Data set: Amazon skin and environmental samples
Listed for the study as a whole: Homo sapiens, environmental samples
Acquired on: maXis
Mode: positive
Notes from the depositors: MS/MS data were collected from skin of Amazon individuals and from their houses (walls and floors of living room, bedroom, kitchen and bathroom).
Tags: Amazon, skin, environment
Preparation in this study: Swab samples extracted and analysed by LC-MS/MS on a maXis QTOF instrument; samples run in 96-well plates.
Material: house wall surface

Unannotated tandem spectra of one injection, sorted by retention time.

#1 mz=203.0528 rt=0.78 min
97.1031,16; 104.0685,12; 123.0896,15; 140.0401,14; 141.0889,30; 143.1056,13; 145.0480,21; 146.0529,14; 149.9783,13; 151.0857,16; 151.9225,15; 156.1515,16; 160.9954,14; 163.0705,17; 166.0594,14; 167.0710,16; 169.0496,12; 170.9937,12; 173.0614,14; 174.0566,14; 180.0960,12; 182.0139,14; 184.0553,12; 184.1039,13; 185.0438,13; 187.0964,25; 192.0673,15; 203.0531,100

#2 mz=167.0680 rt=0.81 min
95.0531,26; 95.0861,25; 99.0799,26; 103.0529,19; 107.0834,27; 109.0667,30; 111.0383,22; 117.0954,25; 120.0819,64; 121.1076,29; 123.0371,26; 123.0444,21; 125.0520,23; 125.0843,24; 125.9833,20; 128.0238,28; 132.0162,28; 139.0749,19; 139.9805,25; 140.0683,20; 144.9690,27; 145.0025,46; 149.0231,39; 149.0598,23; 149.0949,24; 153.0715,22; 164.0474,24; 167.0681,100

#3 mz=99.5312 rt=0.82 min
98.9863,54; 99.0107,36; 99.0462,25; 99.0822,100; 100.0221,20

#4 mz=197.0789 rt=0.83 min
95.0861,20; 116.9641,19; 121.0652,19; 125.0612,22; 127.0342,19; 135.0773,23; 135.1154,18; 136.1133,20; 137.0624,26; 139.0349,37; 139.0732,30; 144.9546,20; 151.0410,32; 151.0759,19; 152.0401,21; 155.0702,20; 159.0239,20; 163.0552,24; 167.0588,33; 172.9960,21; 175.0231,18; 177.0250,19; 178.0608,20; 179.1092,38; 180.0952,18; 181.0553,22; 181.0872,19; 197.0796,100

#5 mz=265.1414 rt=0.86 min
99.0443,30; 107.0690,22; 117.0373,19; 126.0414,20; 127.0760,19; 141.0937,26; 141.1598,21; 152.0574,20; 153.0543,36; 160.0887,20; 165.1614,22; 167.0703,25; 169.0522,20; 173.0981,22; 183.1072,22; 194.0811,23; 199.0478,23; 201.0357,19; 201.0583,22; 201.0977,21; 209.0970,21; 218.0249,20; 223.0911,33; 224.0096,25; 235.1326,29; 241.0806,20; 248.1196,22; 265.1413,100

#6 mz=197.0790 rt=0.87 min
107.0505,12; 109.0633,12; 126.9581,14; 128.9515,14; 133.0851,14; 136.0786,15; 137.0613,25; 139.0758,13; 139.1177,13; 141.0913,12; 147.0662,13; 151.0445,13; 151.0808,13; 153.0887,12; 154.9812,12; 158.0977,16; 176.0346,15; 177.0578,13; 177.8222,12; 178.0434,15; 179.1050,18; 180.1120,14; 181.0879,36; 181.1273,16; 182.0196,12; 185.0628,13; 194.0922,14; 197.0797,100

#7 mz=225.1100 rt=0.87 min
95.0861,12; 121.0324,12; 121.1004,14; 123.1186,18; 126.0972,13; 127.1141,17; 139.0022,12; 148.0515,15; 150.1001,16; 155.0356,14; 160.0057,14; 161.0308,15; 164.0647,13; 167.0653,13; 169.1220,23; 171.0666,13; 172.0795,14; 173.1059,17; 174.0908,14; 189.0910,14; 191.1428,15; 193.0550,16; 194.1005,12; 195.0489,16; 198.0143,15; 207.1076,15; 209.0845,20; 225.1129,100

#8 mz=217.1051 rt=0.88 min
80.0818,12; 84.9591,17; 111.0467,10; 127.0791,12; 129.0160,11; 132.0779,13; 137.1358,13; 139.0757,20; 144.0418,14; 144.0800,11; 165.0925,13; 174.0589,12; 178.1219,13; 179.0783,10; 179.9893,14; 180.0667,11; 183.1012,26; 184.0500,11; 190.0450,13; 190.0696,15; 192.9915,12; 194.0618,11; 196.0720,12; 199.1014,18; 201.1153,12; 204.0262,12; 205.0553,11; 217.1055,100

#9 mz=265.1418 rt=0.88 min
97.0306,13; 99.0483,20; 109.0384,15; 109.1028,13; 123.9853,14; 125.0991,15; 149.0966,13; 172.0717,15; 173.0647,15; 173.0929,15; 183.1019,15; 187.0260,12; 189.1171,14; 191.1043,16; 197.0224,14; 207.0530,20; 207.1017,13; 207.1331,26; 209.1245,12; 210.1252,14; 214.0801,12; 218.9653,14; 219.0563,13; 222.0709,15; 223.0823,13; 231.1109,14; 236.9408,13; 265.1405,100

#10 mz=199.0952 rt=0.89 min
95.0453,13; 96.0889,16; 106.9928,17; 107.0483,13; 109.0632,19; 110.0667,13; 122.0338,13; 123.0411,12; 126.0434,16; 127.0722,16; 147.1408,16; 148.0615,12; 155.0692,23; 155.1443,15; 158.0800,12; 173.0665,13; 175.0782,22; 175.9843,13; 180.1358,12; 181.0862,42; 181.1234,14; 182.0854,25; 187.0611,13; 188.0796,14; 189.0567,12; 189.0922,12; 197.0389,19; 199.0931,100

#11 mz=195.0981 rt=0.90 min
90.0616,22; 99.0422,28; 111.0507,18; 115.0413,19; 115.0722,22; 116.9683,26; 119.0806,24; 135.0414,24; 135.1154,35; 136.0320,23; 136.0737,18; 144.9602,18; 153.0561,22; 153.1008,29; 158.0875,24; 167.0804,25; 170.9702,19; 170.9935,18; 171.9568,20; 171.9978,29; 173.0007,21; 174.0906,22; 177.0884,25; 178.1057,23; 179.0754,19; 183.1178,26; 185.0842,33; 195.0991,100

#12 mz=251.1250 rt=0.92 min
93.0729,21; 99.0488,23; 99.1194,21; 118.0242,25; 118.0437,20; 121.1023,29; 131.0789,22; 131.8310,20; 141.0699,31; 147.1239,25; 153.0295,24; 163.0805,23; 169.0908,22; 170.9935,21; 171.0169,19; 173.0798,20; 178.0697,22; 185.0841,19; 189.0484,26; 189.0922,22; 190.1352,22; 192.9608,26; 202.0826,25; 206.0470,20; 221.0733,22; 240.1429,26; 244.1428,24; 251.1284,100

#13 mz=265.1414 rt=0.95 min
96.0325,19; 97.0991,21; 109.0653,24; 111.0822,22; 115.0414,29; 121.0324,19; 127.0746,39; 131.0721,25; 141.0960,22; 153.0862,20; 154.9984,20; 171.0859,22; 173.0771,24; 177.0806,21; 180.0906,20; 191.0877,41; 198.0113,25; 199.0786,25; 200.0475,26; 200.1600,20; 202.0941,27; 205.0867,21; 230.1688,19; 246.1319,20; 248.1728,21; 249.1122,23; 249.1444,30; 265.1414,100

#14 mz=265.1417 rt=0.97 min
83.0477,13; 102.0161,15; 107.0854,16; 129.0588,16; 139.0396,14; 149.0933,14; 153.0509,14; 169.0831,14; 171.0906,16; 173.0613,14; 179.0835,17; 181.0067,13; 181.0549,21; 181.9977,14; 183.0963,17; 185.0518,14; 187.1128,19; 188.0876,17; 191.0382,14; 199.0763,17; 205.0809,16; 207.1015,18; 215.0992,14; 239.0414,18; 243.0910,15; 248.1194,15; 249.1422,19; 265.1400,100

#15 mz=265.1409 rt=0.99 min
89.9617,14; 93.0672,21; 99.0818,13; 112.0797,18; 125.9587,16; 142.0160,15; 143.1079,16; 144.1897,16; 149.0691,17; 151.0343,17; 153.0173,13; 153.0487,13; 179.0862,17; 187.1109,15; 189.0704,18; 195.0793,16; 209.1179,16; 213.1298,23; 221.0853,13; 222.0707,13; 230.1597,17; 234.1093,15; 235.1751,16; 244.1056,20; 247.1372,19; 249.1118,15; 263.1277,14; 265.1400,100

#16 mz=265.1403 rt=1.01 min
89.0646,21; 99.0403,20; 109.0280,24; 109.1021,22; 137.0636,24; 143.1016,19; 148.9673,24; 152.0280,23; 167.1130,18; 171.1212,22; 177.1257,25; 181.0792,27; 181.0979,23; 182.9243,21; 198.0478,21; 199.0703,20; 203.1412,21; 207.0612,20; 207.1074,23; 207.1446,21; 217.0836,19; 219.1212,22; 223.0499,25; 241.0593,21; 245.0852,21; 248.1197,19; 249.1541,23; 265.1410,100

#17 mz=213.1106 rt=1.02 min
95.0851,37; 117.0911,27; 141.0488,26; 141.0881,36; 153.1256,27; 154.0964,34; 155.1058,31; 157.0621,27; 163.0756,26; 164.0494,26; 167.0035,29; 167.0751,28; 169.0341,25; 171.0588,45; 178.1007,27; 179.0650,26; 180.0827,27; 182.0730,34; 186.9906,26; 190.0888,34; 194.0645,36; 194.0922,33; 195.0711,28; 195.1107,25; 196.0961,33; 201.0019,27; 202.0998,24; 213.1087,100

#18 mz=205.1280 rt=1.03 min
83.0840,23; 91.0530,26; 97.1070,22; 99.0463,31; 100.9867,29; 111.0509,24; 115.0766,23; 123.0817,23; 125.0235,20; 127.0735,27; 137.0217,36; 143.1080,26; 144.1134,23; 145.0513,33; 145.0959,23; 149.0279,24; 152.9781,19; 153.0666,29; 153.0912,25; 164.0341,29; 169.0873,33; 173.0630,35; 178.1245,22; 179.0491,27; 187.0947,100; 192.0950,23; 199.0486,23; 200.0026,21

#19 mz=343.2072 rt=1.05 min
113.0923,9; 157.0845,10; 160.0660,11; 162.1047,11; 165.0592,9; 165.0871,9; 173.1268,8; 176.9669,9; 179.0756,8; 181.0550,9; 181.0845,15; 183.0630,16; 183.0996,100; 184.1027,22; 188.0905,9; 210.1223,9; 211.0512,9; 219.0682,8; 235.0503,9; 242.9672,8; 276.0980,9; 301.1456,10; 302.1469,10; 309.1885,11; 322.2148,10; 323.1898,9; 324.1591,10; 343.2022,11

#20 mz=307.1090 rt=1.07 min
89.0589,29; 101.0606,28; 123.0837,30; 127.0397,30; 137.0216,26; 143.1079,33; 145.0518,35; 145.1099,26; 163.0603,49; 165.0515,25; 167.1165,33; 183.0318,25; 211.1435,26; 214.0770,27; 217.0747,30; 220.0740,32; 221.0410,28; 225.1267,33; 227.0996,33; 233.0702,27; 238.0775,48; 243.1281,28; 250.1057,25; 285.1123,29; 291.2517,35; 301.1006,28; 305.1542,84; 307.1127,100

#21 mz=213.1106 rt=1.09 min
95.0861,44; 107.0505,41; 109.0629,100; 109.1027,35; 110.1080,30; 115.0755,29; 125.0607,51; 125.9872,61; 143.9916,30; 148.0635,31; 151.0448,41; 153.0489,31; 154.0648,30; 155.1049,34; 157.0495,31; 158.0477,37; 172.0586,31; 176.1453,31; 181.0229,38; 191.0767,37; 192.0287,35; 194.1641,51; 195.0655,91; 195.1277,49; 197.9918,35; 201.0537,43; 204.1085,36; 213.1114,78

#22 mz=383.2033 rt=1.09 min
125.0945,22; 181.0603,29; 183.0998,39; 184.1038,32; 189.0076,24; 198.0729,23; 199.0964,23; 209.0691,25; 211.0338,24; 211.0970,23; 213.0370,23; 217.0777,25; 221.0793,39; 223.0557,23; 223.0939,100; 223.1311,28; 225.0721,23; 225.1082,88; 226.1135,24; 245.1598,30; 247.0622,24; 252.0777,23; 259.9951,28; 277.1096,27; 302.0915,25; 306.1268,23; 325.1189,25; 343.1599,23

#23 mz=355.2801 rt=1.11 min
83.0840,17; 112.0882,16; 129.0928,20; 145.0508,16; 151.0661,15; 157.1343,18; 159.0640,17; 160.0409,15; 167.0652,17; 181.0837,33; 182.1266,17; 183.0974,83; 184.1018,24; 186.0674,21; 187.0200,16; 191.0603,15; 195.1044,20; 201.0245,21; 213.1212,16; 216.1736,17; 227.0908,17; 233.0582,20; 247.1530,20; 278.1100,21; 299.0414,16; 313.3095,17; 321.1844,15; 355.2812,100

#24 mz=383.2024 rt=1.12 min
98.8920,18; 119.0894,18; 142.0967,16; 167.0703,13; 183.0976,100; 192.0536,14; 193.1158,13; 199.0927,16; 203.0466,21; 207.9952,16; 209.0717,19; 210.0675,16; 212.0054,15; 219.0829,14; 222.0886,16; 223.0938,52; 225.1116,42; 230.9900,13; 246.1040,14; 250.9113,16; 253.0319,13; 259.9887,13; 265.1655,15; 281.0119,14; 283.0216,14; 308.0674,14; 364.1043,17; 374.1916,13

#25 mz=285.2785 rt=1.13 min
80.9470,27; 85.0672,30; 93.0193,25; 103.0751,24; 108.9989,29; 125.0945,27; 153.0567,27; 155.0355,26; 160.1163,24; 172.9777,24; 183.1071,33; 191.0383,26; 194.0866,24; 195.0766,25; 202.0771,24; 209.1896,27; 213.0747,27; 221.1096,25; 222.1182,25; 223.0940,31; 223.1297,25; 226.1106,31; 230.1205,27; 240.0630,25; 264.0820,25; 266.1454,27; 267.1650,40; 285.2761,100

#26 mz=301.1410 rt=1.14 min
84.0891,31; 85.1021,31; 99.0787,40; 116.9620,33; 123.1212,31; 133.0919,32; 137.0612,33; 143.1023,41; 154.0667,34; 156.1042,32; 165.0337,31; 165.0906,37; 169.0521,37; 183.0937,46; 200.1009,32; 216.0041,37; 227.0727,32; 236.1610,42; 248.1321,36; 256.0863,33; 265.1289,37; 266.1926,31; 273.0443,34; 273.0902,32; 281.0918,37; 283.1574,31; 289.1277,37; 301.1440,100

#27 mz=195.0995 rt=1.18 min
97.0325,30; 111.0823,32; 113.0605,35; 120.0829,24; 121.0674,28; 137.0592,36; 139.1123,31; 140.0071,25; 144.9642,26; 147.1144,30; 150.0732,28; 151.0449,31; 153.0535,33; 153.0936,24; 153.9582,33; 155.0385,32; 155.0677,23; 165.0847,29; 171.0639,24; 174.0724,28; 174.9890,24; 177.0885,36; 177.1282,25; 178.0449,24; 179.0649,32; 179.1128,28; 186.0945,40; 195.1026,100

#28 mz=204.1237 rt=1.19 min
99.0799,48; 103.0408,39; 111.0823,50; 123.1124,34; 125.0990,36; 128.0220,39; 128.9595,44; 132.0481,67; 133.0722,54; 141.0902,67; 163.9424,39; 164.0952,42; 165.0822,38; 167.0690,100; 167.1422,35; 169.0883,42; 171.1003,38; 172.0742,40; 178.1191,59; 179.0596,51; 184.0876,35; 185.0798,54; 187.1430,41; 188.0931,39; 194.0742,50; 199.0674,73; 201.1428,44; 204.1214,59

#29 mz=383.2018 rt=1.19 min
104.1029,13; 126.0302,15; 151.1003,12; 163.0806,13; 181.0873,13; 183.0980,55; 184.1012,13; 190.1655,14; 191.0669,12; 195.0349,16; 209.0803,39; 211.0974,26; 212.0921,14; 221.0795,17; 221.1175,13; 223.0945,98; 224.0968,24; 225.0762,16; 225.1071,100; 227.0248,13; 233.1128,15; 243.0723,13; 250.1138,12; 261.0636,13; 265.1039,13; 298.2065,13; 327.0718,14; 353.1714,12

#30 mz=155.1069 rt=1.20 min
81.0686,21; 84.0800,26; 92.0421,27; 93.0385,18; 93.0740,34; 95.0481,59; 95.0858,52; 97.0267,48; 99.0454,25; 101.0606,19; 109.0643,19; 109.0995,17; 110.1059,27; 111.0435,20; 113.0575,21; 119.0872,23; 120.0284,29; 122.0603,29; 127.0746,20; 127.1116,39; 134.0269,28; 137.0612,18; 137.0974,52; 137.1161,32; 138.0955,20; 143.0580,27; 144.9091,21; 155.1059,100

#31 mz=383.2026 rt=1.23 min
137.0613,19; 141.0866,26; 179.9973,19; 181.0847,20; 183.0615,21; 183.1003,55; 187.1374,18; 189.0541,19; 190.0724,24; 196.0720,26; 197.0778,26; 199.0927,18; 203.0464,23; 205.0839,19; 206.0901,23; 209.0783,27; 215.0381,18; 215.0673,18; 223.0955,100; 224.0965,19; 225.0764,34; 225.1090,94; 238.1603,21; 243.1160,28; 252.0715,29; 279.0524,20; 279.9764,18; 298.0933,19

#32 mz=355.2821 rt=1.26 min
139.0515,30; 161.0939,28; 163.0630,28; 163.9833,27; 170.0826,30; 172.0978,25; 181.0473,27; 183.0988,79; 193.0799,39; 195.0626,37; 197.0771,61; 197.1229,34; 207.0588,27; 209.0747,37; 223.0705,28; 223.1328,36; 235.0779,24; 257.1215,33; 268.1229,28; 294.1047,30; 296.1539,26; 308.0990,31; 311.1283,26; 319.1570,28; 321.9938,28; 338.1115,26; 339.1797,29; 355.2795,100

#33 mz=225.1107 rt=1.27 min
109.1028,10; 114.0882,13; 123.0826,15; 124.0274,8; 125.0568,11; 125.0956,12; 127.1118,23; 145.1055,8; 147.1174,8; 149.0619,9; 149.0944,21; 149.1299,8; 153.0888,11; 159.0791,9; 159.9680,9; 164.0698,9; 181.0471,15; 183.0937,9; 191.1128,10; 195.0545,9; 207.1014,16; 207.1401,30; 209.1561,27; 210.1454,11; 212.0894,8; 214.0714,9; 223.1009,8; 225.1103,100

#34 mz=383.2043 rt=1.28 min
125.0924,36; 144.1349,34; 183.1000,100; 184.0797,36; 193.0827,36; 195.1184,39; 197.0790,39; 199.0946,84; 201.0076,37; 203.0489,48; 207.1046,59; 208.0698,38; 209.0791,50; 211.0921,51; 221.0956,32; 223.0931,91; 225.0757,62; 225.1096,84; 226.1153,32; 240.1340,34; 252.1158,38; 257.0131,45; 271.0672,34; 320.1094,32; 329.1895,36; 331.2125,35; 339.1340,36; 383.2095,36

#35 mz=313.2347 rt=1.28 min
86.0972,19; 145.0984,18; 149.0231,20; 153.0577,22; 155.0654,17; 155.1099,29; 167.0704,19; 169.1221,20; 171.0822,20; 181.0804,33; 182.0865,18; 183.0994,56; 184.1094,28; 193.0910,22; 205.0896,27; 207.0302,21; 214.9974,18; 215.1111,24; 222.0680,20; 227.9695,18; 233.1372,20; 236.2192,17; 249.1542,18; 258.1042,20; 282.1762,21; 289.0873,18; 305.0844,17; 313.2348,100

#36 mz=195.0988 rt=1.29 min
84.0818,18; 97.0267,15; 102.0644,15; 107.0855,16; 110.1059,18; 113.0606,19; 132.1030,14; 136.0762,15; 137.0629,28; 151.1129,15; 153.0543,15; 153.9459,14; 153.9854,17; 154.0421,14; 154.0939,13; 158.0602,14; 164.0876,22; 165.0593,17; 167.0729,21; 171.9544,15; 172.0833,15; 172.9987,14; 179.0695,34; 181.0642,16; 184.0715,13; 187.0293,16; 193.0964,15; 195.0981,100

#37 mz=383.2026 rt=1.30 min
142.0919,17; 165.0950,24; 181.0820,31; 183.0983,100; 187.0613,17; 191.0851,20; 193.0439,18; 197.1113,19; 199.0591,18; 199.0921,22; 206.1129,17; 209.0759,54; 213.1096,28; 219.0858,18; 221.0811,20; 223.0957,69; 225.0727,54; 225.1111,74; 227.0878,17; 237.0846,19; 240.0662,21; 241.0868,18; 244.1089,21; 247.1436,19; 251.1304,18; 255.0567,20; 297.1262,18; 338.1187,22

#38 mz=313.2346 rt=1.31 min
91.0568,26; 107.0485,18; 114.0881,20; 117.0373,20; 127.1105,21; 143.1104,29; 147.0686,18; 153.0543,33; 167.0343,18; 171.0911,24; 180.0807,18; 183.1002,36; 183.1260,20; 187.0776,18; 191.0493,20; 195.1017,24; 199.0921,18; 201.0921,27; 215.0381,20; 219.2212,20; 231.0474,23; 231.1743,21; 233.1159,21; 236.0969,21; 253.1047,18; 256.1341,20; 305.1226,20; 313.2337,100

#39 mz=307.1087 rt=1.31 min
118.0870,20; 141.0875,20; 143.1104,26; 151.1004,19; 161.0964,26; 169.0440,31; 175.0232,24; 179.0769,19; 181.0203,21; 183.1018,23; 189.0842,24; 203.0194,25; 207.0485,19; 214.1703,20; 215.1489,22; 218.0895,22; 220.0656,55; 221.0293,23; 221.1298,27; 235.1266,20; 238.0406,25; 239.0860,22; 249.0255,22; 262.0154,24; 277.0899,21; 284.0561,19; 291.1428,20; 307.1095,100

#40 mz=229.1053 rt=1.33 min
97.0678,43; 101.0525,45; 109.0683,61; 123.1147,55; 129.0551,53; 135.0785,45; 151.0759,63; 151.1121,58; 153.0901,44; 156.0546,46; 167.0677,43; 168.0353,56; 175.1416,48; 183.0131,71; 188.9421,55; 189.0651,63; 192.1473,46; 192.9997,58; 204.7794,54; 208.0640,44; 211.1292,100; 211.1668,50; 212.1183,46; 213.1532,54; 215.0585,42; 217.0884,64; 219.0535,47; 229.1073,84

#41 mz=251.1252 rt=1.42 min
95.0841,22; 107.0855,23; 109.0633,22; 113.0584,23; 114.0923,21; 123.0793,21; 135.1201,23; 136.0737,22; 145.0528,21; 158.1002,25; 160.0786,21; 165.0669,22; 165.1205,26; 167.0831,25; 182.0541,24; 184.0742,24; 188.1422,20; 191.1015,20; 191.1482,21; 193.0813,24; 194.0921,25; 195.0950,29; 196.1276,24; 205.0554,21; 211.0045,20; 223.1712,20; 245.0447,23; 251.1280,100

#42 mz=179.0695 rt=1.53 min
97.9905,23; 106.0388,17; 119.0438,22; 119.0828,9; 121.0346,24; 133.0842,25; 134.1029,16; 135.0947,25; 135.1154,14; 137.0577,43; 137.9868,9; 140.0283,30; 141.9782,9; 143.0675,18; 143.1084,40; 146.0379,19; 146.9842,24; 147.0517,28; 151.0197,22; 157.0495,21; 157.9752,24; 158.0502,25; 161.0534,19; 162.9969,22; 166.0260,32; 167.0728,15; 171.0840,53; 179.0688,100

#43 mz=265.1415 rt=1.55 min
95.0860,21; 109.0383,25; 109.0965,23; 114.0902,24; 151.0782,29; 155.0670,30; 157.0893,26; 164.0976,27; 167.1062,27; 172.1028,23; 179.1128,25; 180.0105,32; 183.0613,25; 189.1333,24; 191.1042,40; 197.0549,23; 199.0903,31; 203.1467,25; 205.0837,23; 207.0671,30; 208.1069,23; 211.1175,21; 219.9428,31; 225.0431,30; 245.1597,27; 247.0372,23; 249.1947,31; 265.1413,100

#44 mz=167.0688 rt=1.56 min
84.9591,14; 97.0658,15; 99.0442,19; 107.0525,17; 107.0837,16; 108.8578,19; 109.1006,17; 110.0370,20; 110.1079,16; 111.0424,15; 111.1115,17; 121.1001,15; 124.0406,16; 125.0759,19; 125.9855,22; 127.0499,17; 131.0698,20; 135.0415,17; 143.9653,27; 144.0250,19; 144.0568,23; 144.9593,17; 149.0237,21; 149.9563,16; 151.0758,19; 152.0327,18; 156.0719,17; 167.0716,100

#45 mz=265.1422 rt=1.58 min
95.0881,28; 99.0779,20; 106.0532,18; 109.1035,20; 128.9460,18; 131.1109,19; 137.0264,18; 137.0590,21; 137.0939,21; 141.0914,24; 143.1080,18; 160.1264,33; 169.0574,22; 171.0614,18; 178.1193,19; 180.0881,21; 188.0469,21; 196.0776,23; 199.0675,20; 205.0839,18; 207.1732,22; 209.0804,21; 213.0081,22; 215.0702,23; 229.0363,24; 246.1446,21; 249.1449,35; 265.1410,100

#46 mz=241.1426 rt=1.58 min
81.0705,31; 95.0493,38; 97.0620,31; 109.1007,35; 112.9655,31; 114.0967,34; 119.0872,35; 123.0816,34; 142.0967,35; 144.9629,52; 163.0376,35; 163.0782,48; 163.1467,34; 170.0385,34; 180.0907,39; 181.0471,33; 183.1001,72; 183.1422,31; 189.0979,40; 196.0024,33; 199.0984,41; 201.0471,34; 205.1210,75; 207.1392,41; 209.1293,31; 221.2747,37; 225.1507,34; 241.1391,100

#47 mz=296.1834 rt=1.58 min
95.0852,9; 109.0675,9; 114.0928,9; 126.1039,10; 136.0731,9; 139.0491,12; 151.1163,10; 167.0670,13; 180.1067,8; 181.0016,11; 181.0838,14; 183.0994,100; 184.1100,17; 193.0827,9; 193.1517,9; 202.1055,10; 205.0925,9; 206.0873,9; 216.1240,8; 227.0190,9; 230.1508,11; 249.1542,9; 251.0563,13; 254.1876,10; 257.2471,9; 267.0660,8; 277.1396,8; 279.2238,9

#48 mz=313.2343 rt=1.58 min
96.0871,19; 105.0789,28; 109.0239,21; 112.0861,21; 114.0911,35; 127.1150,20; 128.0671,18; 138.0452,21; 144.9954,21; 149.0627,25; 151.0369,21; 181.0822,19; 183.1030,53; 191.1208,20; 194.1587,20; 199.0928,29; 205.0469,18; 206.0873,18; 211.1668,20; 224.0960,21; 238.1174,21; 242.1901,20; 259.1945,20; 263.0784,20; 279.1364,24; 291.0511,22; 294.2138,24; 313.2362,100

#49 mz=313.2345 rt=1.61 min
95.0803,22; 114.0924,23; 127.0724,21; 154.0570,27; 155.0480,22; 155.1099,23; 183.0975,62; 183.1396,28; 185.0493,27; 185.0764,23; 185.1386,29; 193.1601,24; 195.0960,22; 200.0970,29; 205.0755,23; 209.1181,24; 211.0398,29; 222.0828,23; 223.9919,22; 227.0622,30; 235.1053,27; 257.0896,33; 271.0803,23; 272.1714,23; 273.0462,24; 311.1418,22; 311.2230,22; 313.2358,100

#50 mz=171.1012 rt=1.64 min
95.0449,36; 97.0345,26; 97.9906,39; 99.0443,40; 107.0801,35; 110.0649,31; 110.0955,25; 111.0453,42; 116.9706,33; 125.0938,40; 129.0521,34; 130.0069,31; 135.1178,33; 136.0715,31; 136.1342,29; 139.0373,27; 140.0471,34; 143.1030,27; 147.0637,37; 150.0440,36; 151.0490,34; 153.0911,38; 155.1019,27; 159.0791,40; 161.0434,33; 162.0895,39; 163.0832,50; 171.0990,100

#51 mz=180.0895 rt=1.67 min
95.0861,58; 97.9886,64; 99.0423,59; 105.0687,59; 107.0855,65; 109.0405,53; 111.9683,53; 117.0566,66; 118.0438,72; 121.0784,100; 121.1068,56; 123.0385,85; 127.0490,83; 137.1288,55; 141.0535,64; 141.0863,56; 143.1056,76; 145.0504,67; 145.0839,65; 147.0421,91; 149.0595,67; 150.0782,57; 152.0549,74; 153.0726,100; 162.0845,93; 170.0719,85; 171.0822,69; 176.9749,58
